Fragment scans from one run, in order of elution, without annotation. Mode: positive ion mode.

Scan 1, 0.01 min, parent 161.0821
161.0823[100.0%],
120.0558[70.3%],
93.0452[65.9%],
68.0500[39.0%],
121.0637[30.2%],
134.0717[29.2%],
119.0605[23.1%],
95.0608[20.0%],
96.0446[18.8%],
54.0346[9.9%]

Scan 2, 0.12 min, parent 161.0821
161.0823[100.0%],
120.0557[82.0%],
93.0451[52.0%],
68.0501[22.3%],
134.0712[12.4%],
119.0607[12.2%],
121.0635[12.2%],
96.0446[12.0%],
95.0604[11.5%],
54.0345[8.3%]

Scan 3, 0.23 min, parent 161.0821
161.0820[100.0%],
120.0556[86.4%],
93.0448[66.7%],
68.0500[44.5%],
64.0434[36.3%],
64.0464[32.4%],
121.0638[26.2%],
95.0606[14.4%],
64.0408[14.3%],
119.0604[12.6%]

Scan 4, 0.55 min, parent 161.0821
161.0820[100.0%],
120.0560[94.7%],
93.0451[60.4%],
68.0500[37.8%],
96.0446[32.7%],
134.0715[13.2%],
121.0636[12.5%],
95.0607[10.6%],
107.0604[9.9%],
119.0605[9.4%]

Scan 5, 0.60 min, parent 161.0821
161.0823[100.0%],
120.0558[69.2%],
93.0450[65.4%],
68.0499[35.8%],
95.0608[12.2%],
134.0712[11.3%],
96.0445[11.3%],
92.0496[10.9%],
121.0638[9.9%],
119.0609[9.9%]

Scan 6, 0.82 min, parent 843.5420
503.2438[100.0%],
565.2441[34.0%],
521.2544[29.0%],
504.2472[20.3%],
491.2059[7.6%],
566.2477[7.4%],
522.2584[6.8%],
537.2493[6.1%],
492.2118[5.9%],
477.2644[5.1%]

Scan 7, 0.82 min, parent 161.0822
161.0820[100.0%],
120.0557[67.4%],
121.0636[54.8%],
93.0450[40.4%],
134.0712[24.4%],
68.0500[23.9%],
79.0295[19.6%],
96.0447[11.5%],
119.0604[10.5%],
95.0607[8.7%]

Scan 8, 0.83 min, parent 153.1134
148.9769[100.0%],
130.9664[72.0%],
71.9298[56.0%],
72.9376[29.1%],
112.9669[18.3%],
71.9407[17.5%],
153.1132[14.1%],
112.0872[9.5%],
90.9481[9.2%],
111.9685[9.0%]

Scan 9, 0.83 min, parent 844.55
503.2439[100.0%],
504.2472[56.2%],
565.2441[28.3%],
521.2543[27.6%],
60.0450[19.7%],
566.2473[18.4%],
522.2583[14.5%],
280.2634[8.8%],
491.2078[8.7%],
492.2130[7.1%]

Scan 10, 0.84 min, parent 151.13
61.0113[100.0%],
120.9405[37.9%],
135.9275[20.6%],
72.9376[17.7%],
138.9509[17.5%],
146.9815[12.1%],
90.9480[8.3%],
109.0150[8.1%],
128.9710[8.0%],
102.9301[7.5%]

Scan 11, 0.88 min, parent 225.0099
62.0191[100.0%],
165.0066[84.3%],
137.0117[23.4%],
61.0113[21.7%],
71.9299[18.1%],
90.9481[13.0%],
183.0173[11.3%],
55.9351[10.6%],
150.9509[10.0%],
72.9376[9.6%]

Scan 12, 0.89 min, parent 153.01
123.0084[100.0%],
109.0111[57.9%],
79.0217[51.4%],
101.0137[29.7%],
61.0113[21.7%],
148.9769[21.0%],
63.0071[20.7%],
130.9665[15.6%],
72.9377[14.6%],
71.9299[14.5%]

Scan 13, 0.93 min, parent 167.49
134.9198[100.0%],
79.0217[55.2%],
152.9303[33.0%],
157.0109[28.5%],
78.0139[28.0%],
61.0113[20.9%],
90.9481[17.3%],
116.9094[16.8%],
150.9510[15.9%],
62.9906[14.5%]

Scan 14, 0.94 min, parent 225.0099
62.0191[100.0%],
165.0066[91.1%],
137.0116[27.6%],
61.0113[20.7%],
71.9299[16.5%],
183.0172[15.0%],
90.9481[13.6%],
155.0222[13.1%],
166.0074[12.2%],
146.9959[11.1%]

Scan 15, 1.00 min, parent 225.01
165.0066[100.0%],
62.0192[92.8%],
137.0117[32.6%],
61.0113[16.9%],
71.9299[16.0%],
183.0171[15.5%],
146.9961[14.1%],
155.0223[12.6%],
166.0076[12.2%],
72.9377[11.9%]

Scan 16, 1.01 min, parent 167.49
134.9197[100.0%],
79.0217[47.6%],
157.0109[44.8%],
152.9303[34.6%],
61.0113[27.3%],
78.0139[22.9%],
116.9093[16.8%],
90.9482[14.1%],
150.9509[13.1%],
62.9905[12.9%]

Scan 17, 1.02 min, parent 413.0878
349.0893[100.0%],
350.0908[11.1%],
64.9832[10.1%],
64.9869[6.6%]

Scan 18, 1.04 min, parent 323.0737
323.0736[100.0%],
228.9283[18.4%],
246.9389[18.0%],
263.9397[16.9%],
245.9305[9.6%],
79.0217[3.2%],
121.0285[3.2%],
61.0112[2.3%]

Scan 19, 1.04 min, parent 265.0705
121.0286[100.0%],
81.0340[75.5%],
109.0287[32.3%],
69.0341[12.8%],
265.0705[11.7%],
142.9504[8.0%],
139.0389[7.5%],
99.0444[5.1%],
127.0392[4.5%],
53.0393[4.3%]

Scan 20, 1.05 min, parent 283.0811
121.0285[100.0%],
81.0340[12.2%],
122.0318[11.7%],
139.0389[9.6%],
85.0289[6.8%],
69.0341[4.9%],
109.0286[4.6%],
95.0495[4.3%]

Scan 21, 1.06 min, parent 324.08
121.0286[100.0%],
324.0763[81.4%],
228.9280[61.1%],
246.9391[55.9%],
263.9409[48.7%],
245.9312[39.9%],
230.9075[15.3%],
170.9565[12.6%],
150.9510[10.7%],
65.9681[7.8%]

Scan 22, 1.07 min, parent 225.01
165.0066[100.0%],
62.0191[96.6%],
137.0117[27.5%],
71.9299[16.6%],
183.0172[15.5%],
61.0113[13.3%],
146.9957[13.2%],
155.0222[12.9%],
166.0082[12.8%],
55.9351[10.6%]

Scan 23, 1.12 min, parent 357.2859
227.1752[100.0%],
114.0915[89.7%],
244.2018[57.9%],
357.2859[52.3%],
340.2587[38.9%],
131.1179[34.9%],
209.1647[25.2%],
96.0810[15.6%],
339.2753[14.3%],
322.2488[13.6%]

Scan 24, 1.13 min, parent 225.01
165.0067[100.0%],
62.0191[97.6%],
137.0116[29.7%],
71.9299[14.5%],
183.0172[14.4%],
155.0222[12.9%],
90.9481[12.7%],
61.0114[12.1%],
166.0075[10.5%],
81.0703[10.4%]

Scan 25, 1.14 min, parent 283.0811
121.0286[100.0%],
122.0319[12.1%],
139.0390[10.4%],
81.0340[7.0%],
85.0289[6.5%],
95.0496[4.8%],
69.0341[4.2%]

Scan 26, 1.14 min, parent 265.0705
121.0285[100.0%],
81.0340[75.3%],
109.0287[31.2%],
69.0341[12.3%],
265.0707[11.2%],
139.0390[9.4%],
142.9506[8.6%],
99.0443[7.6%],
122.0316[5.7%],
53.0393[4.9%]

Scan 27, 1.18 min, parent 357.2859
114.0915[100.0%],
227.1752[93.6%],
244.2016[51.1%],
357.2863[48.9%],
340.2589[36.5%],
131.1178[35.4%],
64.0775[24.8%],
209.1649[22.9%],
339.2750[20.5%],
96.0809[16.1%]

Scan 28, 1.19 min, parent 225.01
165.0066[100.0%],
62.0191[91.4%],
137.0117[28.4%],
71.9298[14.8%],
183.0172[14.2%],
61.0113[14.1%],
155.0223[13.0%],
166.0077[13.0%],
146.9956[12.5%],
55.9352[11.2%]

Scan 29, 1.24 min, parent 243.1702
114.0915[100.0%],
85.0652[35.3%],
113.0599[26.0%],
131.1179[13.0%],
115.0950[4.4%]

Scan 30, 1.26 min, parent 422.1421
422.1410[100.0%],
312.1048[11.1%],
318.8681[8.2%],
168.0628[8.1%],
95.9901[6.0%]

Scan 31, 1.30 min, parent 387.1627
387.1622[100.0%],
225.1103[7.1%],
242.0388[2.0%],
248.9001[1.8%],
71.1007[1.6%]

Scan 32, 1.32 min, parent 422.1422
422.1420[100.0%],
312.1064[15.3%],
168.0631[14.5%],
169.0474[2.9%]

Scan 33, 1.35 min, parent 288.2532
102.0916[100.0%],
288.2529[39.9%],
202.1801[23.9%],
62.0607[14.4%],
69.0705[8.3%],
184.1696[6.4%],
85.0655[5.1%]

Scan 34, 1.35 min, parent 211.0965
151.0753[100.0%],
179.0701[29.9%],
136.0518[13.2%],
167.0703[10.6%],
148.0518[10.5%],
196.0729[8.8%],
152.0787[6.5%],
121.0651[5.2%],
168.0777[4.9%],
180.0763[4.9%]

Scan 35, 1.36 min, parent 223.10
192.0780[100.0%],
62.0191[90.1%],
223.0963[28.9%],
177.0546[13.1%],
71.9299[13.0%],
193.0817[11.1%],
90.9481[10.6%],
64.0834[9.1%],
61.0113[8.0%],
72.9377[7.5%]

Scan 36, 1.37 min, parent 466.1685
466.1685[100.0%],
422.1417[15.8%],
356.1313[15.4%],
212.0891[14.9%],
63.9375[9.0%],
63.9413[5.7%],
312.1054[4.5%],
167.0922[3.9%],
254.1001[2.0%],
380.1313[1.7%]

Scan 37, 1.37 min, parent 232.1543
114.0915[100.0%],
214.1436[27.1%],
132.1020[18.4%],
101.0599[5.0%],
55.0549[4.9%],
96.0811[4.5%],
115.0950[4.3%]

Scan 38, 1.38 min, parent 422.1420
422.1430[100.0%],
349.0883[30.0%],
168.0631[17.5%],
312.1049[16.0%],
240.0842[4.0%],
416.1907[4.0%],
128.0699[3.8%],
241.8971[3.6%],
94.0256[3.2%]

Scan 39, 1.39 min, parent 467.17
467.1716[100.0%],
422.1417[35.6%],
356.1327[33.9%],
212.0890[29.9%],
357.1341[5.6%],
423.1418[4.4%],
152.0536[4.2%]

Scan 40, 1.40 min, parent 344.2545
114.0915[100.0%],
227.1752[35.0%],
131.1178[19.3%],
326.2434[15.7%],
228.1591[13.4%],
244.2019[13.0%],
327.2258[11.6%],
89.0601[7.7%],
96.0810[5.4%],
214.1432[4.0%]

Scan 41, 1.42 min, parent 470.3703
114.0915[100.0%],
227.1752[87.8%],
357.2859[54.9%],
470.3702[54.8%],
244.2017[52.1%],
209.1647[46.0%],
340.2590[44.8%],
322.2487[35.3%],
453.3433[24.5%],
96.0811[24.2%]

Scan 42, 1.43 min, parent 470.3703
114.0915[100.0%],
227.1753[81.0%],
209.1648[41.9%],
244.2018[38.8%],
357.2861[37.8%],
340.2584[35.4%],
470.3700[33.4%],
322.2487[29.8%],
96.0811[21.4%],
131.1180[19.6%]

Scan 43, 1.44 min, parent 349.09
349.0908[100.0%],
61.0111[7.4%],
90.0250[7.2%],
168.0148[7.1%],
258.1276[6.2%]

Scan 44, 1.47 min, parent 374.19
374.1869[100.0%],
203.0526[46.9%],
193.1202[8.9%],
225.8854[5.6%],
204.0551[5.2%],
211.1296[5.1%],
185.0422[2.5%],
194.1232[2.3%],
355.1730[1.9%]

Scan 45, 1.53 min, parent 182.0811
164.0704[100.0%],
182.0811[91.9%],
136.0756[83.0%],
108.0810[36.0%],
125.0598[34.1%],
154.0861[31.2%],
126.0550[27.1%],
155.9746[26.7%],
126.0913[22.7%],
113.9639[21.3%]

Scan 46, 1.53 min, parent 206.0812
178.0861[100.0%],
206.0810[38.7%],
150.0912[26.4%],
95.0496[11.3%],
179.0899[7.3%],
67.0547[6.7%],
108.0810[4.5%]

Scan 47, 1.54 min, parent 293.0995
293.0994[100.0%],
191.9537[71.3%],
150.9509[11.9%],
209.9649[11.5%],
204.9618[7.0%],
61.0116[5.8%],
250.0847[5.4%],
79.0219[5.1%],
66.9675[4.6%]

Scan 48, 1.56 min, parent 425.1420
425.1398[100.0%],
174.9688[20.1%],
91.0543[7.7%],
275.0731[1.9%],
71.9762[1.4%]

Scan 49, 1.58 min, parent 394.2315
394.2314[100.0%],
266.1837[27.8%],
267.1875[2.0%]

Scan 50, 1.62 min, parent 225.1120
151.0753[100.0%],
165.0909[58.7%],
167.0701[43.2%],
165.0065[34.8%],
193.0858[34.6%],
168.0779[31.1%],
162.0672[19.4%],
225.1119[16.7%],
210.0880[12.0%],
192.0780[11.6%]

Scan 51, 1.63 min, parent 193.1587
83.0496[100.0%],
81.0704[33.6%],
193.1586[26.9%],
109.1014[25.3%],
55.0549[23.1%],
135.1168[21.6%],
175.1480[19.3%],
95.0859[17.1%],
133.1012[16.4%],
137.0961[16.0%]

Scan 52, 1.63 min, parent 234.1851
234.1851[100.0%],
178.1225[27.0%],
96.0811[21.8%],
83.0496[14.3%],
160.1119[12.8%],
137.0961[11.9%],
136.1120[9.1%],
69.0704[5.7%],
108.0809[5.7%],
95.0858[3.5%]

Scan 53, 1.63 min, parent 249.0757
81.0339[100.0%],
105.0337[83.7%],
109.0286[40.6%],
69.0341[20.5%],
249.0754[9.0%],
99.0443[5.6%],
53.0393[5.5%],
123.0442[4.8%],
71.0496[4.6%],
106.0369[4.2%]

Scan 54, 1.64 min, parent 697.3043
307.0785[100.0%],
413.2147[66.8%],
64.0300[34.4%],
308.0822[10.3%],
307.0441[4.9%],
414.2153[4.2%]

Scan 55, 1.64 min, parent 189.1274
189.1273[100.0%],
171.1167[75.7%],
156.0933[28.7%],
147.1168[21.4%],
145.1011[18.2%],
159.1168[14.8%],
119.0857[13.4%],
174.1039[10.0%],
147.0805[7.5%],
172.1202[7.2%]

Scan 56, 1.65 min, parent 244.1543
114.0915[100.0%],
85.0652[72.3%],
113.0599[47.2%],
132.1019[18.2%],
115.0948[5.1%]

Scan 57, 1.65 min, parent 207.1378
95.0859[100.0%],
123.0806[83.3%],
149.0961[31.9%],
119.0857[29.5%],
189.1273[27.1%],
207.1379[26.4%],
161.1324[23.9%],
147.1168[22.2%],
107.0858[19.3%],
121.1013[15.5%]

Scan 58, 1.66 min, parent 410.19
410.1870[100.0%],
247.1302[4.0%],
203.0528[3.5%],
285.0945[3.4%],
229.1193[2.3%],
185.0425[2.0%],
391.1741[1.2%],
295.0793[1.2%]

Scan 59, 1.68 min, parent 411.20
411.1980[100.0%],
64.0829[6.2%],
64.0793[2.2%],
159.0237[1.0%],
273.1936[0.7%],
289.7636[0.6%],
272.8397[0.6%],
367.0066[0.6%],
305.1136[0.6%]

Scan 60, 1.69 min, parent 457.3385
114.0915[100.0%],
227.1752[40.0%],
244.2018[21.2%],
439.3271[19.2%],
228.1592[17.0%],
340.2592[15.8%],
131.1180[13.1%],
357.2854[11.0%],
96.0810[9.7%],
440.3131[9.4%]

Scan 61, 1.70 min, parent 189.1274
189.1273[100.0%],
171.1167[68.0%],
147.1169[27.6%],
156.0933[25.2%],
119.0855[20.6%],
145.1011[17.1%],
174.1042[12.4%],
159.1165[11.7%],
147.0804[10.7%],
144.9464[10.5%]

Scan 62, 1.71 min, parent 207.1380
95.0859[100.0%],
123.0806[85.3%],
149.0960[37.2%],
207.1378[31.7%],
119.0857[26.5%],
161.1326[26.1%],
184.9691[25.7%],
147.1168[23.2%],
107.0858[21.8%],
189.1272[19.8%]

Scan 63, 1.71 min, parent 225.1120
151.0753[100.0%],
165.0910[58.7%],
167.0702[45.2%],
193.0859[34.3%],
168.0780[30.1%],
165.0066[25.9%],
162.0674[23.5%],
225.1117[17.3%],
210.0885[14.2%],
181.0861[10.9%]

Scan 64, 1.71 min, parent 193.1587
83.0496[100.0%],
81.0704[34.9%],
109.1014[24.7%],
193.1587[23.2%],
55.0550[20.2%],
69.0705[18.0%],
137.0961[17.9%],
95.0859[16.5%],
175.1482[16.1%],
135.1169[16.0%]

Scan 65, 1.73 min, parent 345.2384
114.0915[100.0%],
228.1592[56.8%],
327.2274[23.7%],
132.1018[16.0%],
245.1857[15.2%],
227.1755[8.7%],
96.0811[7.2%],
137.0596[6.3%],
229.1623[4.3%],
115.0949[4.0%]

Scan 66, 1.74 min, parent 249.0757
81.0340[100.0%],
105.0338[85.5%],
109.0287[41.4%],
69.0341[24.4%],
249.0754[9.8%],
99.0444[7.6%],
53.0393[6.4%],
106.0371[5.5%],
123.0441[4.4%],
71.0498[4.2%]

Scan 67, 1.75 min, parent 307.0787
307.0786[100.0%],
64.0841[68.5%],
105.0338[29.7%],
126.0548[5.1%],
232.7716[4.3%],
171.1256[3.8%]

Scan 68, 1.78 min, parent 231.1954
105.0337[100.0%],
177.1637[70.5%],
121.1012[50.6%],
95.0859[45.7%],
83.0859[45.1%],
109.1013[37.3%],
81.0704[33.6%],
107.0858[32.2%],
85.0653[26.5%],
123.1170[19.5%]

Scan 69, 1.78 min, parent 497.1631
497.1624[100.0%],
114.0915[30.1%],
381.1149[22.5%],
79.0983[4.8%]

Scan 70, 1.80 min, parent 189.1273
189.1273[100.0%],
171.1166[83.2%],
156.0930[33.8%],
147.1170[25.6%],
161.0960[23.4%],
145.1008[21.8%],
161.0596[18.4%],
144.9474[16.3%],
119.0858[15.9%],
159.1162[15.5%]

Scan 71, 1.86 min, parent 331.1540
63.9192[100.0%],
137.0598[77.2%],
151.0751[57.8%],
227.1057[48.1%],
163.0752[28.1%],
189.0903[14.3%],
255.1012[13.9%],
195.0808[13.0%],
285.1128[12.7%],
223.0755[10.2%]

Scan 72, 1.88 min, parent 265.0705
121.0286[100.0%],
81.0340[72.9%],
109.0287[34.8%],
69.0341[12.8%],
265.0704[11.1%],
139.0389[7.8%],
99.0444[5.4%],
122.0319[5.4%]

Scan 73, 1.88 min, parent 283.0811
121.0286[100.0%],
81.0340[16.7%],
122.0318[12.7%],
139.0389[9.8%],
85.0289[6.9%],
109.0287[6.6%],
69.0341[6.4%]

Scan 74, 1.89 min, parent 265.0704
121.0285[100.0%],
81.0339[77.5%],
109.0286[32.5%],
122.0318[13.7%],
69.0341[13.6%],
265.0703[9.1%],
139.0388[7.5%],
82.0372[7.2%],
99.0443[5.1%]

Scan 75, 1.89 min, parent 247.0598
121.0285[100.0%],
109.0286[15.2%],
247.0599[11.4%],
81.0339[7.0%],
127.0389[5.8%],
122.0317[5.3%]

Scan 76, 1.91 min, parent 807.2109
415.1001[100.0%],
416.1033[41.5%],
121.0284[24.3%],
64.0770[17.1%],
241.0282[8.1%],
253.0282[6.9%],
417.1038[4.8%],
267.0448[4.6%]

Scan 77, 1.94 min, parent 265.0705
121.0286[100.0%],
81.0340[72.1%],
109.0287[31.8%],
69.0341[13.2%],
265.0704[10.5%],
139.0389[7.8%],
99.0444[5.0%],
122.0318[4.6%],
53.0394[4.5%]

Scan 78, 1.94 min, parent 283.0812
121.0286[100.0%],
81.0340[16.3%],
122.0319[12.8%],
139.0390[8.9%],
85.0289[6.8%],
109.0288[6.5%],
69.0341[5.9%]

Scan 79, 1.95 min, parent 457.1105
457.1115[100.0%],
277.1770[18.7%],
203.0524[17.3%],
163.0384[13.0%],
168.9043[10.1%],
234.1427[10.1%],
121.0286[9.9%],
119.9413[9.5%],
194.8355[9.5%],
85.8964[9.2%]

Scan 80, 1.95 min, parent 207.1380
85.0289[100.0%],
123.1170[89.4%],
207.1379[43.3%],
149.0961[28.9%],
109.1015[23.2%],
147.1167[21.4%],
121.1012[19.0%],
189.1272[18.7%],
123.0441[15.9%],
184.9727[15.4%]

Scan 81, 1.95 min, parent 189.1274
189.1274[100.0%],
171.1168[59.4%],
147.1168[30.6%],
156.0934[28.1%],
174.1043[18.0%],
145.1011[16.9%],
119.0857[14.4%],
146.0599[14.3%],
64.0415[14.2%],
147.0804[12.6%]

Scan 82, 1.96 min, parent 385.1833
385.1831[100.0%],
207.1354[55.4%],
201.0369[16.1%],
64.0135[13.5%],
223.1304[4.7%],
208.1393[3.6%]

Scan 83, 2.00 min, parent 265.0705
121.0285[100.0%],
81.0340[74.0%],
109.0286[31.3%],
69.0341[12.9%],
265.0703[11.8%],
139.0388[9.0%],
99.0444[5.4%],
122.0319[4.5%],
53.0393[4.1%]

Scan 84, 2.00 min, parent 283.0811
121.0285[100.0%],
81.0340[15.0%],
122.0318[11.5%],
139.0388[9.6%],
109.0286[7.0%],
85.0289[6.9%],
69.0340[6.6%],
95.0494[4.0%]

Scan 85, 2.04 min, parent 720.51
720.5067[100.0%],
493.3353[2.2%],
380.2502[2.0%],
606.4263[1.7%],
475.3274[1.7%],
494.3414[1.0%],
362.2392[1.0%],
588.4122[0.9%]

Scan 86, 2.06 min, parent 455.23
455.2250[100.0%],
147.0440[57.1%],
277.1771[21.4%],
63.9042[12.8%],
275.1619[7.1%],
63.9005[4.4%],
148.0475[4.2%],
385.1846[3.8%],
114.0915[3.8%],
203.0522[3.6%]

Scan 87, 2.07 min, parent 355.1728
355.1727[100.0%],
114.0916[14.5%],
204.1023[1.4%],
201.0372[1.3%],
194.1526[1.2%],
91.0577[1.1%],
335.1253[1.1%],
76.0740[0.8%]

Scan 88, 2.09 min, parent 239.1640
151.1116[100.0%],
119.0858[49.9%],
107.0858[43.6%],
135.0807[39.7%],
109.0650[33.9%],
121.1017[30.0%],
95.0859[29.2%],
133.1012[25.7%],
109.1016[25.0%],
81.0705[24.7%]

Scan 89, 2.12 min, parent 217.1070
155.0701[100.0%],
111.0443[62.9%],
173.0807[43.8%],
217.1068[21.9%],
83.0496[17.0%],
101.0600[15.4%],
129.0546[12.5%],
89.0601[9.1%],
55.0549[8.6%],
127.0754[7.2%]

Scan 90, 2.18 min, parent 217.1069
155.0701[100.0%],
111.0443[65.9%],
173.0807[42.9%],
157.0109[31.4%],
217.1063[23.9%],
83.0496[17.7%],
101.0600[14.2%],
129.0546[12.4%],
64.0193[10.7%],
55.0549[10.3%]

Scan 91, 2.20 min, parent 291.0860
147.0439[100.0%],
81.0340[79.6%],
109.0286[36.0%],
291.0860[13.8%],
69.0341[9.7%],
148.0473[5.6%],
99.0444[5.1%],
119.0491[4.1%]

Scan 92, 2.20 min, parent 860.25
441.1155[100.0%],
442.1190[37.8%],
147.0440[30.8%],
63.9537[4.5%],
443.1208[4.2%]

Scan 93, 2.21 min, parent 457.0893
147.0440[100.0%],
277.1781[68.4%],
64.0097[55.1%],
148.0476[50.0%],
295.1878[49.1%],
203.0532[30.0%],
84.9603[26.4%],
239.0233[18.5%],
279.1928[6.8%],
427.2319[6.2%]

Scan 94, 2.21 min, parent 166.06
147.0442[100.0%],
119.0495[24.5%],
148.0475[19.9%]

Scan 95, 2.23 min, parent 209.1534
165.1273[100.0%],
209.1534[18.0%],
121.1012[13.2%],
151.1116[10.5%],
107.0857[10.5%],
149.0960[10.2%],
81.0340[9.7%],
109.0650[8.8%],
123.0806[8.7%],
149.1322[8.0%]

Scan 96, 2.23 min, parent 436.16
147.0441[100.0%],
148.0473[7.2%],
114.0917[6.1%]

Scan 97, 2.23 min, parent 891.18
147.0440[100.0%],
286.9998[20.8%],
260.9839[18.9%],
259.9763[12.9%],
272.9843[12.2%],
148.0474[10.3%],
305.0104[8.6%],
218.9737[8.0%],
85.0289[5.9%],
119.0493[5.5%]

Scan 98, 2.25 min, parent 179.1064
179.1065[100.0%],
133.1011[50.9%],
107.0857[28.1%],
161.0959[24.6%],
93.0702[10.0%],
105.0701[7.8%],
109.1014[6.7%],
121.0649[5.4%],
123.1169[5.1%],
119.0856[4.6%]

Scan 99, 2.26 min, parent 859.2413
441.1158[100.0%],
442.1188[15.0%],
147.0437[6.1%]

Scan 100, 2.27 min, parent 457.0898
147.0440[100.0%],
277.1773[92.0%],
148.0475[52.0%],
239.0235[32.3%],
278.1815[30.1%],
272.0833[29.1%],
203.0535[27.1%],
279.1927[23.5%],
295.1870[21.2%],
271.0774[10.3%]

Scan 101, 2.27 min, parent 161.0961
133.1012[100.0%],
161.0960[44.7%],
105.0701[43.1%],
91.0546[10.8%],
134.1044[6.7%],
119.0856[6.3%],
131.0853[5.0%],
146.0726[4.3%]

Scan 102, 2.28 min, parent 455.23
147.0440[100.0%],
455.2251[97.8%],
277.1771[31.8%],
114.0916[30.5%],
385.1822[19.6%],
271.0788[13.7%],
119.0495[7.5%],
148.0476[7.1%],
275.1620[7.0%],
228.1593[5.7%]

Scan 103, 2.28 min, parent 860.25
441.1158[100.0%],
442.1190[39.6%],
147.0446[20.3%]

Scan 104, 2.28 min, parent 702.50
701.4937[100.0%],
702.4966[85.4%]

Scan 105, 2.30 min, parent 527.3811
114.0916[100.0%],
228.1595[40.6%],
341.2431[16.6%],
245.1861[9.3%],
209.1650[8.6%],
227.1753[8.0%],
358.2706[7.4%],
340.2596[6.0%],
322.2487[4.7%],
96.0812[4.6%]

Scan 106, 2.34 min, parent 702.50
702.4963[100.0%],
64.2645[3.3%]

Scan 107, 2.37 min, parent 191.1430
133.1012[100.0%],
191.1429[47.9%],
173.1324[40.6%],
107.0858[32.3%],
69.0341[26.4%],
121.1012[20.4%],
149.1324[20.1%],
137.0960[16.7%],
81.0703[13.1%],
131.0856[11.0%]

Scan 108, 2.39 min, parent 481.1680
481.1679[100.0%],
317.0841[24.5%],
349.1264[6.2%],
215.0527[6.1%],
259.0577[3.8%],
186.0648[3.7%],
229.0681[3.2%],
440.1307[3.1%],
127.0364[3.1%],
291.0838[2.9%]

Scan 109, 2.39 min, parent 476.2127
115.0393[100.0%],
87.0445[96.8%],
97.0289[82.8%],
69.0341[76.4%],
133.0496[60.1%],
85.0289[54.8%],
165.0912[27.0%],
137.0599[17.7%],
57.0342[15.4%],
145.0497[8.7%]

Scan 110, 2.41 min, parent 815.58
815.5801[100.0%],
770.0635[0.6%],
229.7518[0.6%],
390.2274[0.5%],
175.0186[0.5%],
446.1564[0.5%],
271.7453[0.5%],
570.7167[0.5%],
551.8928[0.5%],
413.9678[0.5%]

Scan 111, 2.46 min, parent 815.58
815.5804[100.0%],
631.8221[0.7%],
418.8787[0.6%],
527.1941[0.6%],
345.0800[0.5%],
554.1896[0.5%],
58.9782[0.5%]

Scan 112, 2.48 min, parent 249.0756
81.0339[100.0%],
105.0337[83.1%],
109.0286[43.8%],
69.0341[20.5%],
249.0754[8.8%],
99.0443[6.7%],
123.0441[4.8%],
53.0393[4.7%],
106.0370[4.3%]

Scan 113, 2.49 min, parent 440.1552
105.0337[100.0%],
174.0759[46.4%],
84.0448[31.7%],
97.0287[17.9%],
109.0286[11.4%],
114.0550[9.4%],
249.0754[9.3%],
81.0340[8.7%],
60.0450[7.8%],
127.0389[6.7%]

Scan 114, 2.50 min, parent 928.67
928.6663[100.0%],
927.6632[98.4%]

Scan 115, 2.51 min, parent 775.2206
399.1049[100.0%],
400.1107[9.2%]

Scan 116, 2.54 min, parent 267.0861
105.0338[100.0%],
81.0340[15.1%],
85.0289[10.2%],
69.0341[7.7%],
123.0443[6.0%],
109.0289[6.0%],
106.0372[4.8%]

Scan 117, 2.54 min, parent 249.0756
81.0340[100.0%],
105.0338[93.9%],
109.0287[43.4%],
69.0341[20.5%],
249.0756[9.3%],
53.0393[7.3%],
99.0443[7.2%],
106.0370[4.9%],
123.0442[4.7%],
97.0287[4.0%]

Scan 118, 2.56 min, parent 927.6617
927.6612[100.0%]

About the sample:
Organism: Euphorbiaceae
Acquired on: Q-Exactive Plus
Preparation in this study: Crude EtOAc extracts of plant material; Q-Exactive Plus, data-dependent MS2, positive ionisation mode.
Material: plant crude extract
Extract: ethyl acetate
Setting: New Caledonia
Method: Q-Exactive Plus, ddMS2, positive mode
Data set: New Caledonian Euphorbiaceae part1
MassIVE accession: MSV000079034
